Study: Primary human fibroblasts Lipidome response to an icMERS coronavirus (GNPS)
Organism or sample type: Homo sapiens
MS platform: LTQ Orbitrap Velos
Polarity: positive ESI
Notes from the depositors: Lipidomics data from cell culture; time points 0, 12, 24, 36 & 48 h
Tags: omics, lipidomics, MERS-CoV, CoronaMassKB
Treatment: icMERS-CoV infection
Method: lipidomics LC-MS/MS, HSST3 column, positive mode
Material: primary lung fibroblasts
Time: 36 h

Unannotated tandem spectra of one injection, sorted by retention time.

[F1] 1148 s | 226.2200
86.0861: 21 / 100.1077: 29 / 112.1487: 7 / 123.1325: 6 / 127.0535: 5 / 136.1054: 6 / 138.1008: 10 / 141.1384: 18 / 148.1330: 3 / 150.1392: 31 / 155.1389: 7 / 165.1286: 5 / 166.0884: 55 / 167.1295: 100 / 180.1367: 11 / 184.2125: 6 / 191.1870: 4 / 192.2064: 4 / 193.1326: 3 / 194.1990: 4 / 208.2200: 38 / 209.1856: 8

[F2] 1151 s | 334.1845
91.0541: 86 / 92.0575: 38 / 101.9116: 3 / 108.0375: 2 / 126.0781: 2 / 164.1066: 3 / 240.2677: 34 / 241.2709: 100 / 242.2744: 7 / 316.1483: 3 / 316.1904: 6 / 316.2383: 2

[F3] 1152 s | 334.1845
97.0452: 14 / 99.1281: 13 / 111.0808: 7 / 113.1225: 15 / 140.9063: 9 / 149.0772: 7 / 157.1650: 8 / 167.0360: 8 / 169.1026: 17 / 171.1360: 20 / 204.1056: 17 / 225.1214: 7 / 229.0952: 7 / 230.2103: 7 / 248.2769: 9 / 257.2219: 15 / 267.1519: 13 / 274.2283: 23 / 299.2034: 16 / 316.2181: 88 / 317.1773: 100 / 317.8862: 8

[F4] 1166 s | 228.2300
86.0329: 11 / 95.0977: 8 / 96.0531: 5 / 97.0525: 6 / 110.0167: 4 / 114.1250: 4 / 123.0797: 9 / 126.0546: 4 / 130.1499: 4 / 136.1294: 7 / 142.1179: 15 / 157.1891: 6 / 167.1113: 4 / 168.1361: 16 / 184.8308: 5 / 186.2089: 12 / 192.2250: 35 / 193.2466: 15 / 199.2497: 6 / 210.2449: 100 / 211.1062: 84 / 211.9916: 5

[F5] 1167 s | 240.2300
97.1253: 1 / 98.0838: 1 / 110.0107: 1 / 114.1067: 2 / 134.1187: 3 / 136.0618: 2 / 139.1650: 2 / 141.1532: 7 / 150.1471: 1 / 152.0221: 6 / 164.0500: 14 / 181.2318: 100 / 182.2002: 3 / 183.1856: 2 / 194.2466: 5 / 199.2076: 1 / 205.1937: 3 / 208.1814: 2 / 214.0546: 1 / 217.0010: 3 / 222.2612: 24 / 223.2361: 14

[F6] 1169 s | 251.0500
117.1219: 10 / 123.0678: 17 / 135.0912: 8 / 137.0516: 5 / 153.1319: 8 / 155.0615: 5 / 159.1132: 4 / 165.1050: 8 / 175.0448: 20 / 177.2095: 6 / 181.0311: 5 / 187.2030: 5 / 191.1609: 25 / 193.1851: 15 / 195.2076: 6 / 205.1886: 20 / 209.1154: 22 / 210.0224: 4 / 215.2492: 29 / 223.2446: 17 / 233.2112: 100 / 234.1672: 6

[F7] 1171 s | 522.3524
125.0505: 2 / 184.0629: 93 / 185.0403: 2 / 201.2043: 1 / 349.2596: 1 / 373.2911: 2 / 375.2754: 1 / 406.4048: 2 / 411.3138: 1 / 415.3064: 4 / 437.3110: 1 / 453.4472: 1 / 462.0515: 5 / 463.2172: 3 / 464.3861: 4 / 477.3823: 1 / 478.3078: 3 / 486.5140: 3 / 487.3986: 2 / 504.4187: 100 / 505.2522: 20 / 506.1054: 1

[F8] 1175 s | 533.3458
153.1070: 7 / 227.1712: 7 / 285.1198: 7 / 313.2286: 9 / 327.3857: 8 / 345.2752: 7 / 375.1753: 9 / 385.3904: 12 / 401.3153: 7 / 403.3178: 12 / 421.4779: 9 / 448.2350: 12 / 459.3678: 8 / 471.4330: 11 / 473.5131: 15 / 475.3858: 26 / 489.3600: 8 / 491.4220: 7 / 497.5370: 11 / 515.3890: 100 / 516.4196: 40 / 524.9096: 7

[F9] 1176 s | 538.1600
149.0443: 66 / 150.0432: 7 / 151.0411: 20 / 167.0550: 18 / 221.0836: 10 / 223.0637: 13 / 225.0579: 6 / 281.0502: 46 / 282.0504: 21 / 283.0475: 53 / 299.0606: 81 / 300.0611: 41 / 301.0579: 100 / 343.0139: 9 / 344.9745: 8 / 346.9729: 17 / 359.0281: 9 / 361.0247: 22 / 415.0340: 12 / 416.0357: 14 / 417.0332: 89 / 505.1039: 18

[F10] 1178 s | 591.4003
267.2350: 5 / 291.3075: 6 / 369.3481: 4 / 405.3880: 4 / 443.4458: 4 / 460.7704: 9 / 461.4627: 8 / 475.4261: 4 / 492.8318: 7 / 507.0228: 5 / 515.4365: 7 / 517.3795: 6 / 529.5671: 4 / 531.4525: 12 / 533.4385: 71 / 547.5945: 5 / 548.3090: 3 / 557.4335: 4 / 573.4861: 48 / 574.4897: 100 / 575.1902: 6 / 582.9529: 5

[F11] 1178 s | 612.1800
149.0441: 17 / 167.0546: 5 / 221.0834: 26 / 222.0837: 6 / 223.0798: 10 / 239.0937: 16 / 241.0905: 6 / 281.0499: 9 / 283.0477: 6 / 285.0089: 15 / 286.0079: 5 / 287.0056: 12 / 299.0607: 16 / 300.0604: 7 / 301.0577: 13 / 355.0684: 64 / 356.0692: 41 / 357.0660: 100 / 402.9806: 9 / 417.0330: 15 / 420.9925: 6 / 491.0503: 5

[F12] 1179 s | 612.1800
221.0345: 6 / 222.0461: 2 / 223.1315: 2 / 269.0106: 2 / 281.0260: 5 / 282.1141: 2 / 283.0339: 4 / 355.0794: 67 / 356.0931: 46 / 357.0635: 100 / 357.9937: 3 / 371.2080: 3 / 372.1478: 4 / 373.2085: 6 / 419.2401: 3 / 552.3783: 2 / 554.4304: 3 / 577.4683: 2 / 579.1232: 11 / 593.4337: 2 / 594.6434: 8 / 595.4987: 9

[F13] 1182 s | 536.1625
147.0650: 3 / 149.0443: 53 / 167.0548: 16 / 221.0833: 9 / 223.0627: 10 / 225.0423: 4 / 239.0937: 7 / 281.0501: 56 / 283.0296: 1 / 297.0804: 1 / 299.0607: 100 / 326.9644: 4 / 341.0163: 9 / 344.9749: 24 / 355.0684: 3 / 359.0271: 15 / 415.0350: 39 / 503.1069: 1

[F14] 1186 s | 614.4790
103.0386: 9 / 117.0903: 2 / 131.0698: 3 / 133.0854: 100 / 137.0958: 2 / 149.0446: 4 / 151.0401: 2 / 177.1111: 19 / 221.0830: 3 / 223.0799: 3 / 227.1996: 10 / 286.0081: 2 / 287.0055: 8 / 288.0070: 4 / 289.0047: 2 / 301.0579: 3 / 303.0525: 2 / 356.0685: 3 / 357.0664: 8 / 358.0664: 2 / 359.0658: 4 / 404.9802: 2

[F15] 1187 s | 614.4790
133.1180: 1 / 177.1482: 1 / 265.2017: 1 / 309.2929: 2 / 355.0974: 1 / 356.1488: 2 / 357.0809: 12 / 358.0651: 5 / 359.1357: 6 / 371.3555: 1 / 397.3255: 1 / 415.2639: 100 / 416.1434: 1 / 529.2243: 1 / 554.3942: 1 / 579.1921: 2 / 581.2381: 1 / 595.9854: 2 / 596.8565: 10 / 597.5467: 45 / 598.1790: 4

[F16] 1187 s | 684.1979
149.0442: 26 / 167.0546: 8 / 207.0312: 1 / 221.0832: 32 / 223.0628: 5 / 225.0418: 27 / 239.0938: 19 / 266.9975: 2 / 281.0501: 12 / 285.0084: 20 / 295.1019: 3 / 299.0604: 16 / 324.9843: 1 / 341.0164: 49 / 355.0682: 54 / 359.0270: 100 / 400.9821: 9 / 415.0361: 2 / 418.9947: 7 / 429.0868: 31 / 475.0023: 6 / 489.0514: 3

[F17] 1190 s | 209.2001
110.1025: 3 / 121.0434: 3 / 123.0789: 9 / 131.0718: 2 / 133.1228: 2 / 135.0660: 3 / 139.1471: 13 / 147.1943: 4 / 149.0822: 28 / 150.0222: 2 / 151.1187: 11 / 153.1016: 11 / 163.1719: 7 / 164.2111: 2 / 166.1793: 6 / 167.0884: 25 / 173.1624: 5 / 177.1354: 3 / 181.0746: 8 / 182.2191: 25 / 191.0939: 100 / 191.9902: 10

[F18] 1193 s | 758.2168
147.0657: 4 / 149.0442: 54 / 167.0546: 19 / 184.0726: 80 / 221.0835: 32 / 223.0648: 3 / 225.0421: 29 / 239.0939: 22 / 281.0501: 62 / 281.2453: 5 / 285.0085: 14 / 295.1051: 3 / 299.0606: 100 / 326.9659: 4 / 341.0166: 31 / 344.9747: 19 / 355.0683: 45 / 359.0272: 67 / 415.0347: 49 / 429.0856: 15 / 474.9997: 6 / 503.1003: 4

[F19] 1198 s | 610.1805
149.0444: 16 / 167.0548: 5 / 184.0731: 1 / 221.0835: 23 / 225.0421: 3 / 239.0940: 15 / 266.9981: 3 / 281.0503: 11 / 285.0088: 27 / 299.0609: 20 / 344.9753: 5 / 355.0688: 100 / 359.0284: 2 / 373.0797: 2 / 400.9837: 10 / 415.0354: 10 / 418.9940: 7 / 489.0530: 2

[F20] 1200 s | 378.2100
97.0679: 16 / 123.1517: 11 / 159.1831: 9 / 178.1691: 13 / 195.2043: 17 / 196.1425: 18 / 229.2512: 7 / 248.1650: 14 / 251.2910: 10 / 275.2255: 7 / 278.1607: 12 / 279.2397: 9 / 290.2837: 11 / 294.0363: 8 / 315.2149: 11 / 318.0880: 12 / 319.2434: 13 / 336.3635: 10 / 342.3041: 18 / 343.2661: 21 / 360.2980: 100 / 361.2197: 59

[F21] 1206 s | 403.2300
149.1313: 2 / 151.0517: 1 / 197.0280: 2 / 213.1536: 3 / 255.1508: 4 / 271.1273: 2 / 273.1403: 8 / 301.2002: 1 / 319.0998: 2 / 327.9345: 3 / 329.1737: 100 / 343.1794: 4 / 345.1937: 2 / 346.2416: 2 / 357.2620: 1 / 359.1453: 1 / 361.3051: 10 / 367.3188: 4 / 368.3207: 2 / 375.7450: 2 / 385.2628: 18 / 386.2365: 6

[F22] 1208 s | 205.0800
107.0718: 6 / 113.0802: 8 / 131.0615: 9 / 135.0982: 21 / 145.1255: 41 / 147.1393: 28 / 149.1307: 90 / 159.1500: 38 / 161.2039: 18 / 161.9309: 25 / 164.0050: 8 / 177.1228: 12 / 187.1743: 100 / 188.1511: 27

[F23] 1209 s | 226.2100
100.1047: 18 / 122.1244: 6 / 123.1009: 3 / 124.0461: 3 / 127.1627: 3 / 132.0906: 2 / 136.1682: 3 / 150.1120: 23 / 156.1736: 4 / 166.0520: 57 / 167.1162: 100 / 167.9483: 8 / 173.1704: 6 / 180.0471: 5 / 184.0010: 3 / 184.7802: 2 / 190.1374: 3 / 192.2388: 2 / 193.2173: 3 / 198.1853: 5 / 208.1486: 36 / 209.2304: 24

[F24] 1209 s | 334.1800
94.9390: 48 / 97.0651: 51 / 99.0441: 100 / 113.0592: 65 / 115.0753: 68 / 123.0788: 53 / 140.0402: 54 / 154.8359: 60 / 179.7812: 43 / 183.8869: 48 / 240.2647: 50 / 264.0421: 47 / 316.1940: 45 / 316.2282: 88

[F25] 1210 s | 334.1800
97.0429: 16 / 101.0275: 16 / 109.0815: 11 / 113.1218: 9 / 115.0911: 27 / 123.1064: 11 / 141.1368: 15 / 148.9759: 29 / 155.0764: 14 / 167.1315: 13 / 169.0755: 24 / 171.0939: 20 / 183.0816: 9 / 204.2019: 12 / 243.2809: 10 / 257.2158: 11 / 271.1414: 14 / 274.1209: 10 / 283.1674: 12 / 299.2412: 28 / 316.2352: 100 / 317.1485: 85

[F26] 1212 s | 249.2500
118.1430: 25 / 125.1587: 2 / 132.1252: 100 / 147.1266: 1 / 161.1418: 3 / 173.1912: 1 / 175.1955: 3 / 179.1866: 3 / 189.2016: 2 / 191.1380: 1 / 193.2199: 2 / 203.2440: 3 / 221.2085: 3 / 231.2360: 23 / 232.2263: 3

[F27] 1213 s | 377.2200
123.1626: 10 / 133.0706: 16 / 137.0871: 8 / 191.1123: 11 / 195.1491: 92 / 205.2519: 7 / 236.8965: 10 / 263.1448: 11 / 265.2560: 9 / 279.2774: 13 / 301.0733: 12 / 305.3091: 8 / 315.3825: 9 / 317.2882: 19 / 318.2823: 9 / 319.2700: 28 / 331.2992: 8 / 333.2787: 23 / 334.1454: 8 / 342.3102: 8 / 359.3183: 100 / 360.3114: 45

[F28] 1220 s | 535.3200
281.0511: 16 / 329.1728: 5 / 343.1880: 5 / 372.0596: 5 / 385.2528: 5 / 387.2982: 5 / 403.2733: 5 / 419.3364: 5 / 436.8758: 7 / 447.3680: 14 / 461.3706: 5 / 473.3801: 6 / 475.3447: 21 / 477.4197: 22 / 489.5195: 7 / 491.3393: 9 / 499.4652: 17 / 503.2523: 26 / 517.4445: 88 / 518.3531: 20 / 519.1631: 100 / 527.0471: 12

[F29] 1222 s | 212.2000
96.0901: 5 / 100.1352: 39 / 123.1549: 11 / 126.1693: 6 / 127.1493: 8 / 135.0968: 9 / 136.1572: 8 / 140.1806: 27 / 148.1352: 25 / 151.1980: 9 / 152.1733: 58 / 153.1706: 45 / 154.1050: 84 / 155.1049: 19 / 165.9765: 38 / 170.1737: 44 / 176.1965: 18 / 179.2133: 32 / 184.1654: 18 / 185.0396: 6 / 194.2099: 100 / 195.2313: 39

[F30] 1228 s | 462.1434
377.1401: 1 / 385.0154: 2 / 399.4043: 1 / 402.1104: 3 / 403.2816: 2 / 404.3492: 1 / 426.3145: 2 / 427.3103: 1 / 430.3105: 1 / 443.4586: 5 / 444.4290: 14 / 445.1840: 100 / 446.0189: 3

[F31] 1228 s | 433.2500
98.9840: 100 / 109.1005: 1 / 123.1160: 1 / 129.8639: 1 / 135.0803: 1 / 167.0535: 1 / 208.9523: 21 / 210.9492: 28 / 212.9462: 3 / 320.9193: 5 / 322.9158: 4 / 324.1270: 1 / 329.7585: 1 / 415.3413: 1

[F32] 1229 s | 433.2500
123.1096: 3 / 208.9382: 6 / 211.0357: 7 / 245.1014: 3 / 279.2787: 3 / 289.2782: 4 / 303.2962: 3 / 318.9215: 12 / 320.9790: 100 / 322.0244: 10 / 322.9807: 75 / 324.0096: 5 / 326.8387: 10 / 345.1509: 6 / 373.2314: 6 / 375.2883: 6 / 377.2074: 10 / 397.3373: 6 / 398.2685: 3 / 415.3341: 46 / 416.2631: 24 / 424.7733: 6

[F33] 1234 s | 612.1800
149.0442: 15 / 167.0543: 5 / 221.0833: 23 / 222.0836: 6 / 223.0798: 8 / 239.0937: 14 / 241.0905: 6 / 281.0496: 8 / 283.0473: 7 / 285.0086: 9 / 286.0079: 5 / 287.0056: 9 / 299.0605: 11 / 300.0610: 6 / 301.0576: 11 / 355.0684: 63 / 356.0690: 37 / 357.0661: 100 / 402.9809: 8 / 417.0326: 14 / 420.9921: 6 / 491.0504: 6

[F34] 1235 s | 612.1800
221.1025: 3 / 223.0689: 3 / 269.0714: 2 / 281.0556: 4 / 282.1728: 3 / 283.0432: 4 / 355.0950: 58 / 356.0802: 36 / 357.0877: 100 / 369.3072: 2 / 371.2217: 3 / 372.1885: 3 / 373.0908: 6 / 417.0930: 3 / 527.2764: 1 / 536.2237: 2 / 552.3606: 1 / 577.4346: 2 / 579.2427: 9 / 593.5574: 3 / 594.5244: 7 / 595.5250: 11

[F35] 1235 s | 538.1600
149.0443: 84 / 150.0431: 12 / 151.0411: 21 / 167.0549: 27 / 169.0516: 7 / 221.0834: 13 / 223.0642: 11 / 239.0937: 8 / 281.0501: 48 / 282.0507: 20 / 283.0474: 55 / 299.0607: 87 / 300.0612: 42 / 301.0579: 100 / 343.0145: 12 / 344.9750: 13 / 346.9727: 29 / 359.0273: 9 / 361.0249: 24 / 415.0349: 9 / 416.0366: 10 / 417.0332: 70

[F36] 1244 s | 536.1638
149.0443: 76 / 150.0433: 18 / 167.0548: 24 / 168.0540: 5 / 221.0833: 10 / 222.0837: 7 / 223.0624: 12 / 224.0630: 7 / 239.0940: 6 / 281.0501: 53 / 282.0504: 56 / 299.0606: 96 / 300.0612: 100 / 341.0166: 5 / 342.0172: 10 / 344.9750: 16 / 345.9751: 26 / 359.0269: 12 / 360.0276: 20 / 415.0344: 19 / 416.0354: 68 / 504.1054: 5

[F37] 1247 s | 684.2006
147.0646: 2 / 149.0442: 44 / 167.0550: 12 / 221.0833: 36 / 223.0631: 6 / 225.0420: 42 / 239.0942: 24 / 255.2317: 4 / 266.9986: 6 / 281.0503: 14 / 285.0086: 38 / 299.0606: 23 / 324.9842: 6 / 341.0167: 50 / 342.9959: 4 / 344.9749: 3 / 355.0683: 33 / 359.0272: 100 / 400.9825: 12 / 418.9925: 10 / 429.0865: 5 / 474.9983: 4

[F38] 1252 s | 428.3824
95.9105: 2 / 98.9838: 100 / 101.0601: 3 / 110.1066: 2 / 111.0437: 5 / 139.1121: 3 / 161.1074: 2 / 189.8605: 2 / 194.9537: 2 / 208.9523: 36 / 300.2369: 2 / 311.2925: 4 / 312.8580: 3 / 318.9231: 4 / 343.1309: 10 / 412.3554: 2 / 412.3877: 2

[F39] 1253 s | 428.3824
129.0156: 3 / 185.1475: 9 / 186.1137: 7 / 209.0053: 11 / 269.2862: 12 / 270.2605: 18 / 287.2492: 7 / 288.3451: 6 / 311.3070: 4 / 314.2824: 4 / 316.3302: 5 / 318.9634: 100 / 323.3073: 5 / 341.0434: 76 / 343.1288: 9 / 365.1750: 4 / 368.3148: 4 / 370.3732: 3 / 393.4019: 7 / 410.3063: 24 / 411.4068: 27 / 419.3806: 4

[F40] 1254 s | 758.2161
147.0649: 2 / 149.0442: 64 / 167.0547: 17 / 184.0725: 96 / 207.9974: 2 / 221.0831: 35 / 225.0416: 30 / 239.0938: 22 / 281.0500: 51 / 285.0086: 15 / 295.1030: 3 / 299.0605: 100 / 326.9631: 4 / 341.0165: 31 / 344.9747: 18 / 355.0683: 46 / 359.0269: 66 / 400.9845: 3 / 415.0344: 45 / 418.9959: 3 / 429.0879: 14 / 475.0023: 6

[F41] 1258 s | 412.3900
212.1631: 6 / 251.2823: 7 / 255.1730: 6 / 269.1831: 8 / 272.0880: 8 / 295.1637: 6 / 299.2536: 26 / 301.2014: 16 / 308.2900: 6 / 313.2957: 6 / 324.1288: 6 / 325.2683: 7 / 326.7804: 10 / 334.3420: 11 / 352.3934: 36 / 353.3576: 9 / 369.1913: 7 / 370.2620: 19 / 377.4628: 20 / 394.3304: 94 / 395.3182: 100 / 396.3512: 6

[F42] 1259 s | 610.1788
149.0443: 16 / 167.0549: 4 / 221.0833: 25 / 225.0423: 2 / 239.0938: 16 / 266.9976: 3 / 268.9779: 1 / 281.0500: 12 / 285.0086: 29 / 299.0606: 23 / 344.9756: 5 / 355.0685: 100 / 359.0268: 1 / 373.0793: 1 / 400.9832: 10 / 415.0349: 11 / 418.9937: 7 / 489.0539: 2

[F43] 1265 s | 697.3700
325.3280: 14 / 480.8370: 12 / 567.4115: 14 / 585.5410: 13 / 599.6297: 92 / 612.2977: 26 / 621.8394: 11 / 623.5446: 22 / 635.5986: 13 / 636.8627: 20 / 637.6165: 40 / 638.7335: 25 / 639.5457: 100 / 648.5318: 16 / 649.3472: 17 / 653.5444: 11 / 656.6097: 14 / 662.7526: 13 / 663.6482: 14 / 679.4269: 62 / 680.6015: 52 / 688.8204: 15

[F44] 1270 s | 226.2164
86.1216: 26 / 99.1196: 4 / 123.0897: 3 / 124.0661: 3 / 136.1260: 5 / 138.1417: 3 / 141.0993: 10 / 142.0822: 3 / 150.0729: 25 / 155.1174: 4 / 166.0612: 53 / 167.1317: 100 / 169.1701: 8 / 180.1655: 7 / 181.1119: 5 / 184.2336: 9 / 192.2331: 3 / 193.1680: 5 / 207.1605: 3 / 208.1677: 51 / 209.1269: 16 / 209.9370: 4

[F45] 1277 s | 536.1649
147.0651: 2 / 149.0443: 49 / 167.0549: 16 / 221.0835: 10 / 223.0628: 10 / 225.0419: 4 / 239.0938: 6 / 281.0502: 58 / 283.0295: 1 / 297.0811: 1 / 299.0608: 100 / 326.9639: 4 / 341.0167: 8 / 344.9752: 21 / 355.0687: 2 / 359.0273: 15 / 415.0351: 45 / 503.1050: 3

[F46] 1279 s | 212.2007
113.0943: 3 / 123.1465: 2 / 124.1471: 12 / 126.0456: 5 / 127.1413: 9 / 137.9551: 2 / 140.1249: 15 / 150.1691: 10 / 154.1542: 46 / 155.1845: 8 / 176.1289: 6 / 177.1809: 19 / 180.2225: 22 / 182.1439: 9 / 184.2126: 9 / 189.2414: 4 / 194.1676: 100 / 195.2325: 61 / 196.1078: 5 / 198.0858: 3

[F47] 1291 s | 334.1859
97.1149: 20 / 101.1149: 16 / 109.0790: 16 / 113.1025: 21 / 123.1047: 13 / 133.0880: 8 / 137.1415: 8 / 141.1277: 10 / 149.1068: 15 / 157.0599: 13 / 167.0870: 17 / 169.1014: 17 / 171.0909: 20 / 204.1923: 9 / 221.1342: 11 / 257.2024: 19 / 274.1974: 32 / 276.1685: 9 / 290.1680: 11 / 299.2525: 17 / 316.3025: 64 / 317.2395: 100

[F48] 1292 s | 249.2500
118.1293: 25 / 132.1298: 100 / 132.8653: 5 / 159.1917: 1 / 165.2166: 1 / 175.2043: 2 / 176.2147: 2 / 189.2163: 2 / 191.1617: 2 / 207.1975: 2 / 231.2501: 17 / 232.2690: 3

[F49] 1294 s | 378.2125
96.0988: 4 / 109.1133: 5 / 113.0283: 17 / 115.1102: 11 / 196.1861: 9 / 231.0210: 5 / 251.9648: 6 / 277.0613: 7 / 279.2530: 5 / 314.9171: 10 / 318.1816: 9 / 319.1504: 5 / 320.3859: 7 / 332.3919: 16 / 333.3519: 8 / 342.1429: 9 / 343.3294: 20 / 350.3753: 6 / 360.3468: 83 / 361.2790: 100 / 362.1324: 5 / 363.3784: 7

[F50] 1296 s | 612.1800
149.0445: 15 / 167.0550: 5 / 221.0834: 22 / 222.0840: 6 / 223.0792: 8 / 239.0939: 13 / 241.0906: 7 / 255.2311: 7 / 281.0500: 7 / 283.0475: 6 / 285.0088: 11 / 287.0059: 10 / 299.0609: 15 / 300.0616: 6 / 301.0581: 12 / 355.0688: 62 / 356.0692: 41 / 357.0663: 100 / 402.9811: 8 / 417.0335: 13 / 420.9913: 6 / 491.0511: 5

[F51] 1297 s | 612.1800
221.0720: 5 / 223.0804: 4 / 255.2909: 5 / 267.0497: 2 / 281.0947: 3 / 282.1551: 2 / 283.1786: 5 / 355.0984: 54 / 356.1098: 38 / 357.1130: 100 / 369.3168: 3 / 371.2632: 3 / 373.1525: 6 / 413.3649: 2 / 527.3480: 3 / 549.4872: 2 / 552.3105: 2 / 577.6889: 2 / 579.3341: 6 / 593.7372: 2 / 594.5333: 6 / 595.5275: 24

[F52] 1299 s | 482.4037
104.1067: 100 / 124.9995: 3 / 133.0855: 54 / 152.8598: 1 / 177.1115: 12 / 184.0726: 16 / 195.1212: 3 / 196.2107: 1 / 202.8155: 2 / 227.1997: 5 / 239.1475: 3 / 283.1740: 19 / 399.0044: 1 / 465.3813: 2 / 479.8049: 1

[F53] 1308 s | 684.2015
149.0442: 29 / 167.0548: 8 / 184.0719: 2 / 207.0307: 2 / 221.0834: 33 / 223.0627: 6 / 225.0420: 29 / 239.0938: 22 / 281.0498: 10 / 285.0085: 22 / 295.1017: 3 / 299.0609: 17 / 341.0164: 53 / 342.9966: 2 / 355.0683: 61 / 359.0272: 100 / 400.9821: 10 / 415.0335: 3 / 418.9933: 6 / 429.0871: 39 / 475.0009: 7 / 489.0499: 3

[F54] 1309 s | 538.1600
149.0443: 97 / 150.0429: 12 / 151.0409: 26 / 167.0548: 33 / 221.0835: 12 / 223.0665: 10 / 225.0444: 9 / 239.0938: 10 / 281.0502: 47 / 282.0503: 21 / 283.0474: 51 / 299.0607: 84 / 300.0609: 37 / 301.0576: 100 / 328.9616: 7 / 343.0142: 9 / 344.9739: 17 / 345.9757: 12 / 346.9730: 42 / 359.0274: 9 / 361.0239: 17 / 417.0332: 33

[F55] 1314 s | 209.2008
57.0374: 2 / 103.1085: 1 / 119.1289: 3 / 121.8359: 1 / 123.1344: 5 / 126.0852: 2 / 133.1418: 5 / 139.1731: 2 / 145.1728: 2 / 149.0546: 21 / 151.1567: 7 / 152.1330: 1 / 167.0522: 34 / 169.1328: 1 / 173.1653: 3 / 182.2309: 15 / 191.1321: 100

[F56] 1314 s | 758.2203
149.0444: 45 / 167.0551: 14 / 184.0727: 100 / 221.0834: 30 / 223.0625: 4 / 225.0424: 24 / 239.0938: 19 / 281.0503: 45 / 283.0310: 2 / 285.0097: 9 / 299.0607: 84 / 326.9662: 2 / 341.0170: 26 / 344.9756: 15 / 355.0690: 36 / 359.0275: 59 / 399.0046: 2 / 400.9836: 2 / 415.0348: 41 / 429.0879: 14 / 475.0044: 3 / 503.1092: 3

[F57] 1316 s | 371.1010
99.0340: 3 / 123.0408: 5 / 128.0046: 3 / 133.0850: 4 / 133.9218: 3 / 143.0920: 4 / 160.9469: 4 / 197.0674: 3 / 223.1848: 3 / 266.9972: 9 / 268.9771: 5 / 281.0519: 4 / 285.0085: 100 / 299.0589: 6 / 313.8277: 4 / 355.0687: 52

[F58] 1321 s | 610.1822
149.0443: 16 / 167.0549: 5 / 221.0834: 25 / 225.0422: 3 / 239.0940: 18 / 266.9982: 3 / 281.0503: 12 / 285.0087: 29 / 299.0607: 22 / 344.9755: 5 / 355.0687: 100 / 371.0989: 1 / 373.0787: 2 / 400.9834: 10 / 415.0351: 10 / 418.9939: 8 / 489.0543: 2

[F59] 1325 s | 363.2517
111.1273: 5 / 121.0930: 5 / 148.9685: 15 / 176.9231: 9 / 195.0914: 16 / 219.1369: 6 / 235.1761: 7 / 247.0866: 80 / 257.3093: 7 / 265.1236: 14 / 275.2538: 7 / 279.1176: 4 / 287.3244: 8 / 293.3170: 5 / 303.1966: 15 / 305.2350: 6 / 307.3186: 5 / 317.3349: 5 / 327.3303: 10 / 335.4043: 4 / 345.2880: 100 / 346.0997: 20

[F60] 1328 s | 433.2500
98.9839: 100 / 106.8954: 1 / 109.1006: 1 / 116.8735: 1 / 123.1168: 1 / 208.9522: 26 / 210.9492: 38 / 212.9466: 4 / 320.9181: 7 / 321.9298: 1 / 322.9150: 4 / 363.0206: 1 / 380.9837: 1 / 388.1498: 1 / 394.8218: 1 / 395.3366: 1 / 415.3516: 5

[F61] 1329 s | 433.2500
208.9804: 4 / 210.8848: 11 / 275.2337: 3 / 305.1549: 3 / 307.3721: 3 / 313.2813: 3 / 319.0250: 14 / 319.9799: 3 / 320.9393: 100 / 321.9089: 7 / 322.9538: 75 / 345.2312: 7 / 373.2271: 10 / 375.2974: 7 / 387.4409: 7 / 397.2858: 6 / 398.2971: 5 / 405.3363: 4 / 414.8100: 4 / 415.4395: 51 / 416.3492: 23 / 424.9115: 8

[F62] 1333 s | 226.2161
86.0562: 31 / 100.1176: 20 / 109.0510: 2 / 122.1093: 3 / 138.1246: 1 / 140.1520: 1 / 147.1766: 1 / 148.1087: 1 / 150.0999: 25 / 152.1944: 2 / 153.1558: 2 / 162.1661: 1 / 164.9971: 1 / 166.1343: 47 / 167.1967: 100 / 169.1851: 4 / 180.1826: 4 / 182.1277: 3 / 190.1752: 3 / 194.2248: 5 / 208.1675: 36 / 209.2222: 20

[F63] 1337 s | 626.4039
255.1786: 1 / 285.2000: 2 / 295.3297: 1 / 309.3345: 4 / 341.2548: 38 / 371.1501: 2 / 460.2558: 1 / 496.4598: 1 / 538.1276: 1 / 541.0699: 3 / 552.5704: 2 / 553.4352: 18 / 566.3594: 2 / 567.6784: 2 / 568.6196: 1 / 582.1476: 1 / 591.5104: 3 / 608.4243: 11 / 609.4536: 100 / 610.2062: 4
